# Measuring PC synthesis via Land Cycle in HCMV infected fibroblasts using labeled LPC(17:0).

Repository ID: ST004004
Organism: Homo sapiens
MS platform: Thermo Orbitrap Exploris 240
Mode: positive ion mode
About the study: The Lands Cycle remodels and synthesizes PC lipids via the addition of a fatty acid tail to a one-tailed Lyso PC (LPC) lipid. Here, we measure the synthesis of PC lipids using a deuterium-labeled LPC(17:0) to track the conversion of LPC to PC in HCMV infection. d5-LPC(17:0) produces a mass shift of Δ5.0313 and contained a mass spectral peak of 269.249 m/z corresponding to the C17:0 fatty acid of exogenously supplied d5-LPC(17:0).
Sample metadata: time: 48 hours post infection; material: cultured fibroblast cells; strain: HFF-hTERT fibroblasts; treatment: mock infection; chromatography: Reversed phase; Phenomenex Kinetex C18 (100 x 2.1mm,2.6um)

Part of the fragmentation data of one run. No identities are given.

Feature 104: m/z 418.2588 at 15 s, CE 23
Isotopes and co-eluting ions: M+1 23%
#Peak m/z	Relative intensity
98.0107	156
108.8769	143
110.0987	179
112.8839	151
202.0777	999
203.0835	155
207.0546	174
228.9711	339

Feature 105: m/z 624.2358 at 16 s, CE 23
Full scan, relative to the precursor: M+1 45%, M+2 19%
#Peak m/z	Relative intensity
100.9328	145
202.0776	999
203.0822	189
228.9683	380
365.9947	165

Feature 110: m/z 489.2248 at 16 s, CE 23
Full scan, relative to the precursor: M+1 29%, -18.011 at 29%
#Peak m/z	Relative intensity
77.8973	53
96.9245	50
128.1032	50
173.9587	47
202.0776	288
228.9718	62
238.2008	50
268.7617	48
288.9448	50
400.9861	52
477.1720	50
489.2257	999

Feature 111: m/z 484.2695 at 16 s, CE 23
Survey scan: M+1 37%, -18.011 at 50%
#Peak m/z	Relative intensity
52.9911	135
85.0236	137
91.9294	127
202.0779	999
212.8141	127
225.8902	142
228.9697	189
391.0978	166
484.2740	460

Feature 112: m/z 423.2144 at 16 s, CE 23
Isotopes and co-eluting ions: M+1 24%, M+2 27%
#Peak m/z	Relative intensity
68.9922	50
202.0778	345
220.1190	56
423.2140	999

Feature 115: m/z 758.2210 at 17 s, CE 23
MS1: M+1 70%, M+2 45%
#Peak m/z	Relative intensity
80.9478	74
149.0450	159
167.0557	69
221.0847	222
225.0429	103
228.9648	85
239.0959	180
281.0507	537
295.1014	82
299.0616	999
341.0179	123
355.0693	489
359.0282	350
415.0363	567
429.0883	679
503.1062	619
669.6857	68
758.2252	97

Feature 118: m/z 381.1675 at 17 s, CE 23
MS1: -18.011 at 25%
#Peak m/z	Relative intensity
63.6975	60
64.0038	54
64.9666	57
78.5302	52
161.6908	47
169.5500	53
240.6728	61
249.5156	54
381.1673	999

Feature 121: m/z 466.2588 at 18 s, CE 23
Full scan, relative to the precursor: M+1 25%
#Peak m/z	Relative intensity
64.4337	946
72.1941	900
75.5331	824
87.2873	840
88.9782	796
92.3791	840
93.5234	768
95.1584	999
115.7961	845
404.2830	911

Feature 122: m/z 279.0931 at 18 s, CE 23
#Peak m/z	Relative intensity
180.9814	52
191.2111	58
228.9632	60
238.1068	59
279.0929	999

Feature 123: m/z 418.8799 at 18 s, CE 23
#Peak m/z	Relative intensity
102.0369	772
122.0415	891
131.0533	799
160.9455	903
228.9602	979
228.9719	999
303.6938	872

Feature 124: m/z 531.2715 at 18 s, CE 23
#Peak m/z	Relative intensity
88.0881	177
105.9655	175
108.1466	168
149.9149	189
152.0006	175
455.0298	194
506.6060	189
531.2702	999

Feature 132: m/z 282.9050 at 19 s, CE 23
#Peak m/z	Relative intensity
197.9172	722
228.9680	999
281.2421	748

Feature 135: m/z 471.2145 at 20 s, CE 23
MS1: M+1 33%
#Peak m/z	Relative intensity
65.9017	103
66.9401	101
186.2037	98
198.7935	98
202.0894	196
471.2133	999

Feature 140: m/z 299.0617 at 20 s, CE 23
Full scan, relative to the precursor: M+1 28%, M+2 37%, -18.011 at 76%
#Peak m/z	Relative intensity
202.0894	751
221.7432	397
225.1278	999
228.9623	643
247.7654	402
260.2773	409
263.0341	415
289.8083	421
299.0627	649

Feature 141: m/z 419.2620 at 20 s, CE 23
#Peak m/z	Relative intensity
71.9341	175
127.8741	161
202.0892	314
228.9614	999
294.2383	183
411.2491	163

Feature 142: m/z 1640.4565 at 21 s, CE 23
#Peak m/z	Relative intensity
155.0617	565
202.0892	999
280.3455	540
332.1166	512
345.0667	586
352.4193	604
643.3022	589
648.0976	524
863.5172	628
878.7712	559
1531.8483	596

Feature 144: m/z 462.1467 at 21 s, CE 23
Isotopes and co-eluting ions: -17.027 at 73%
#Peak m/z	Relative intensity
52.9506	250
92.9920	261
95.0113	298
177.8985	256
186.9947	242
228.9654	999
310.1943	286

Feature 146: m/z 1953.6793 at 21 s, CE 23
#Peak m/z	Relative intensity
228.9656	999
234.0082	118
369.8216	180
370.7797	140
397.3000	129
429.3414	127
446.7944	119
509.2635	129
1434.0166	148

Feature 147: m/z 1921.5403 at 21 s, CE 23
#Peak m/z	Relative intensity
155.1903	725
191.0633	686
228.9610	999
241.3503	687
377.0378	777
416.1747	729
512.1346	707
663.0701	674
1167.9542	698
1431.6901	742

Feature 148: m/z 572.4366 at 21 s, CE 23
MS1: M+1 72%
#Peak m/z	Relative intensity
79.9299	865
89.9083	856
121.0959	896
228.9647	999
327.7928	868
333.2117	831
531.4674	792

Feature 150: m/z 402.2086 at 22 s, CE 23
#Peak m/z	Relative intensity
228.9658	999
280.9050	161
317.9890	193
361.6659	145

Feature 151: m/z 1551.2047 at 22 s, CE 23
#Peak m/z	Relative intensity
177.9091	811
182.6935	859
264.9141	846
317.1677	915
414.5504	999
439.8240	881
782.4243	983

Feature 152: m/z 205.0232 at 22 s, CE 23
#Peak m/z	Relative intensity
73.0497	78
88.9783	145
205.0230	999

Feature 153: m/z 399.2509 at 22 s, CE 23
#Peak m/z	Relative intensity
95.6170	778
104.2945	877
114.1913	777
169.4851	802
185.6628	881
228.9711	999
301.5620	837

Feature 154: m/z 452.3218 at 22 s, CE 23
#Peak m/z	Relative intensity
95.1265	999
228.9663	916
275.8554	741
327.9356	820

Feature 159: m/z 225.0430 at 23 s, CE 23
#Peak m/z	Relative intensity
71.8883	329
126.0815	321
202.8102	369
204.1890	352
225.0431	999

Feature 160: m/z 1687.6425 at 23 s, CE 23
#Peak m/z	Relative intensity
506.6061	998
807.2488	999

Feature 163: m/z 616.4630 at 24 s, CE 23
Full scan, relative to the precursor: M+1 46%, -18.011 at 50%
#Peak m/z	Relative intensity
104.5280	908
130.4058	999
316.3935	932
530.0274	914
558.1658	960

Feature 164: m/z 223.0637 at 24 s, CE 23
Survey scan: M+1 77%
#Peak m/z	Relative intensity
219.7854	146
223.0634	999

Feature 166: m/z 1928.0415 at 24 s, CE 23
#Peak m/z	Relative intensity
150.0184	838
190.9925	818
207.4057	873
243.0659	852
251.6153	937
260.2599	832
338.5588	992
341.8487	808
519.5966	999
572.9048	965
767.8781	948
1119.3136	996
1439.3842	853
1474.6102	855
1604.2888	909

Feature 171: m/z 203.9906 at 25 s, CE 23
#Peak m/z	Relative intensity
46.9030	113
77.0711	142
115.1260	145
127.9844	124
144.1202	138
203.9905	999

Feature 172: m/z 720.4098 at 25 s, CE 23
#Peak m/z	Relative intensity
80.9480	994
148.8647	840
155.1590	871
162.8490	845
198.1818	956
302.7079	999
400.0678	948

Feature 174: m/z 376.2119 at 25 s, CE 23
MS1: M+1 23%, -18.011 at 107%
#Peak m/z	Relative intensity
88.9783	719
163.8519	665
228.9660	999
346.7921	730

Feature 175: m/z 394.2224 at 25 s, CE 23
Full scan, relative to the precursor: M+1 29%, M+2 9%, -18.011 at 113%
#Peak m/z	Relative intensity
50.9390	940
88.9781	989
136.1169	834
328.1584	999
392.7137	850

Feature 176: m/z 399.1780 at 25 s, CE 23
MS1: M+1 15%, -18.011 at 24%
#Peak m/z	Relative intensity
79.0107	21
82.9097	20
97.0758	21
106.8944	19
202.0895	44
399.1776	999

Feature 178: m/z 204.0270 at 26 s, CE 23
#Peak m/z	Relative intensity
57.0309	97
88.9781	129
162.9864	103
204.0269	999

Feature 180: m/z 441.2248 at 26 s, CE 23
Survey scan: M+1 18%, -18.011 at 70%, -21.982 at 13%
#Peak m/z	Relative intensity
57.9059	31
62.0593	30
84.9907	32
125.1206	29
202.0892	69
228.9648	86
441.2243	999

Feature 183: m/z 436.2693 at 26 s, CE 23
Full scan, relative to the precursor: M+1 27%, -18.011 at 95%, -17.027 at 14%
#Peak m/z	Relative intensity
52.9198	323
65.9965	319
126.0485	311
226.1555	363
228.9654	555
247.1945	307
425.7365	999

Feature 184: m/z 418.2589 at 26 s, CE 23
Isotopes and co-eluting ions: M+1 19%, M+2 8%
#Peak m/z	Relative intensity
95.0443	788
95.9276	811
101.8599	903
177.0422	999
212.8028	820
228.9677	922

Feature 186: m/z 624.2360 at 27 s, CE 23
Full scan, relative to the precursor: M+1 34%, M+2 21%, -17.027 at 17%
#Peak m/z	Relative intensity
76.9163	999
139.8304	866
150.1524	883
184.9817	963
188.0738	936
223.1349	832
287.0554	853

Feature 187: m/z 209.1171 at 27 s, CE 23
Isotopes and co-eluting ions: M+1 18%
#Peak m/z	Relative intensity
135.0804	881
209.1172	999

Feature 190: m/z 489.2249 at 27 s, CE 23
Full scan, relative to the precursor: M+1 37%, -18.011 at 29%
#Peak m/z	Relative intensity
202.0894	117
249.3084	58
306.3413	53
379.1836	51
432.7277	53
489.2253	999

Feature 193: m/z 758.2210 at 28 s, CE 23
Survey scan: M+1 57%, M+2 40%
#Peak m/z	Relative intensity
88.9782	60
149.0451	180
221.0839	326
225.0434	123
239.0951	290
281.0511	530
299.0615	999
341.0175	118
351.0214	65
355.0700	493
359.0278	361
415.0363	543
429.0887	599
475.0030	70
503.1073	705
559.1606	60
682.2241	53
758.2194	72

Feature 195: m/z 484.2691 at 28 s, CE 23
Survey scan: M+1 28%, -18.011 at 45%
#Peak m/z	Relative intensity
54.0203	255
67.0003	222
79.0073	226
122.1357	246
126.9178	225
345.3360	232
484.2753	999

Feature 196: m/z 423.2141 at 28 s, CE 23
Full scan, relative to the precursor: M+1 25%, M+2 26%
#Peak m/z	Relative intensity
61.9918	61
72.9654	62
88.9810	68
124.9389	61
228.9673	58
375.3000	58
423.2142	999

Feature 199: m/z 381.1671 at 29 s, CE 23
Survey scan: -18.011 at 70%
#Peak m/z	Relative intensity
88.9783	72
122.0274	53
158.0744	54
228.9697	62
327.6737	52
381.1669	999

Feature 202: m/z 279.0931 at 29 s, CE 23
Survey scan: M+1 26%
#Peak m/z	Relative intensity
68.9293	70
72.0188	71
83.0963	66
139.0009	65
192.0666	74
228.9655	89
231.8149	67
267.0630	64
279.0934	999

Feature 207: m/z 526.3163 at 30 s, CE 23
#Peak m/z	Relative intensity
64.9420	973
127.0029	984
195.8807	953
220.2378	999

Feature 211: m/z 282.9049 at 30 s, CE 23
#Peak m/z	Relative intensity
63.0178	192
144.8829	167
166.8482	198
202.0776	999
216.7939	201
228.9605	238

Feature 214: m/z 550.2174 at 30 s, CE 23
#Peak m/z	Relative intensity
58.9295	154
78.0138	171
91.9634	154
160.0399	155
194.0569	127
202.0779	999
203.0826	155
228.9747	152
350.2228	146

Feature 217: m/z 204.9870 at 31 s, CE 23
#Peak m/z	Relative intensity
88.9782	138
202.0777	520
203.0841	92
204.9869	999

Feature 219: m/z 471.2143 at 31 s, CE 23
#Peak m/z	Relative intensity
202.0776	999
203.0843	192
228.9629	254
232.7643	211
245.1452	175
330.3356	161
362.0473	215
471.2130	974

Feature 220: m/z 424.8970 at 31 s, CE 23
#Peak m/z	Relative intensity
78.1138	158
84.9386	159
147.0645	192
201.1670	164
202.0780	999
203.0840	259

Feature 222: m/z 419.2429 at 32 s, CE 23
#Peak m/z	Relative intensity
65.0326	174
85.1173	164
95.0689	171
172.7931	179
184.9196	151
184.9429	190
202.0776	999
389.2459	178

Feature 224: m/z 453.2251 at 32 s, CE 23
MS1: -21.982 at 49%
#Peak m/z	Relative intensity
168.7894	113
202.0777	999
299.9319	134
453.2243	625

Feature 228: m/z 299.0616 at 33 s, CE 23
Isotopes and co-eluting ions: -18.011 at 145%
#Peak m/z	Relative intensity
104.8832	221
107.0238	195
115.9123	209
165.9501	181
225.1275	254
228.9561	458
228.9721	999
299.0620	382

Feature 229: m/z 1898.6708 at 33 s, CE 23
#Peak m/z	Relative intensity
151.4843	124
166.3615	138
172.2780	124
202.0658	302
203.0857	700
228.9635	999
331.0800	126
397.3087	123
493.0012	142
573.1976	137
649.7833	126
667.0840	138
693.0815	123
858.9258	148
1174.8204	151
1177.0034	153
1183.3274	162
1240.3286	141

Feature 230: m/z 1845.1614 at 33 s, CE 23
#Peak m/z	Relative intensity
191.4434	579
202.0893	999
205.2644	569
228.9606	727
228.9734	672
235.2001	598
343.6773	525
1245.1726	704

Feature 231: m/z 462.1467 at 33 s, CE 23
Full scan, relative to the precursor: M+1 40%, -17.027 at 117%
#Peak m/z	Relative intensity
51.9487	940
54.8287	857
79.3423	999
97.1645	804
105.2132	865
112.7006	829
234.4859	930
254.9846	949
322.3200	956

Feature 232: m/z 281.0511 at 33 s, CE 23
#Peak m/z	Relative intensity
54.0670	467
67.8949	437
97.9682	430
98.0373	536
126.9574	455
143.9853	435
202.0657	999
281.0518	999

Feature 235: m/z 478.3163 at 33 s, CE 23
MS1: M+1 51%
#Peak m/z	Relative intensity
53.9858	656
86.9519	588
104.8829	540
158.1566	627
197.9145	579
228.9673	999
287.7574	536

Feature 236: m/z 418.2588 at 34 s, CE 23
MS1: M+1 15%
#Peak m/z	Relative intensity
66.0379	422
88.8782	483
202.0893	999
228.9658	900

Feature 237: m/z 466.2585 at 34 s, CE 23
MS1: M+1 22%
#Peak m/z	Relative intensity
53.8291	560
64.4852	457
65.8838	517
72.7723	498
91.3777	494
123.7757	504
134.4380	472
228.9662	999
310.9243	507

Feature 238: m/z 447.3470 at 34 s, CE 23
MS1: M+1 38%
#Peak m/z	Relative intensity
142.5000	560
144.4857	573
145.5697	499
155.7314	568
232.0840	600
422.2499	456
429.1463	999

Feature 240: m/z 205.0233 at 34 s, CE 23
#Peak m/z	Relative intensity
129.0544	75
146.8083	79
179.9501	78
205.0232	999

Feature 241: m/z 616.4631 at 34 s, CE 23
#Peak m/z	Relative intensity
67.0622	999
160.0178	869
226.2305	808
340.4146	832
407.7654	787

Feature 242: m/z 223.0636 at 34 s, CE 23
#Peak m/z	Relative intensity
58.9255	147
76.8896	163
103.9273	141
130.9317	172
137.8258	144
223.0633	999

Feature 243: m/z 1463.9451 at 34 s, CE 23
#Peak m/z	Relative intensity
185.8718	388
228.9623	999
457.1226	412
504.5502	446
660.0474	405
691.9661	429
765.0276	404
1035.3519	372
1093.3163	397
1140.2899	409
1420.3319	468
1443.7283	380

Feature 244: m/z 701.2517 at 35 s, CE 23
#Peak m/z	Relative intensity
80.9478	764
81.9556	604
88.9782	999
516.3901	611

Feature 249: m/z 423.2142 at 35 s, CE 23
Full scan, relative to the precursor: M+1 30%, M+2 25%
#Peak m/z	Relative intensity
71.9328	681
202.0893	999
216.0410	550
233.1365	573
404.6549	584

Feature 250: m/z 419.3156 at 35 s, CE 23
#Peak m/z	Relative intensity
52.8520	778
59.6430	952
66.6752	857
77.7593	774
80.7518	892
81.1553	907
85.4628	921
89.3834	893
95.7112	886
203.8580	999
289.2185	909
371.4440	760

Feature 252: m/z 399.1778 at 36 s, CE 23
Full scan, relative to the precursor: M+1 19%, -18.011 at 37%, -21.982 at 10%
#Peak m/z	Relative intensity
102.8986	26
144.8150	25
228.9626	32
296.7068	28
385.4147	24
385.7531	23
399.1779	999

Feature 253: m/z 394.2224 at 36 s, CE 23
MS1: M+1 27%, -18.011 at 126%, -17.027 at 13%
#Peak m/z	Relative intensity
88.9782	800
175.1087	820
199.1085	722
228.9679	999
264.9580	671
273.1999	746
296.7236	636

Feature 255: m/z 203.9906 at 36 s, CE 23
#Peak m/z	Relative intensity
82.9511	127
88.9783	184
148.0028	121
203.9904	999
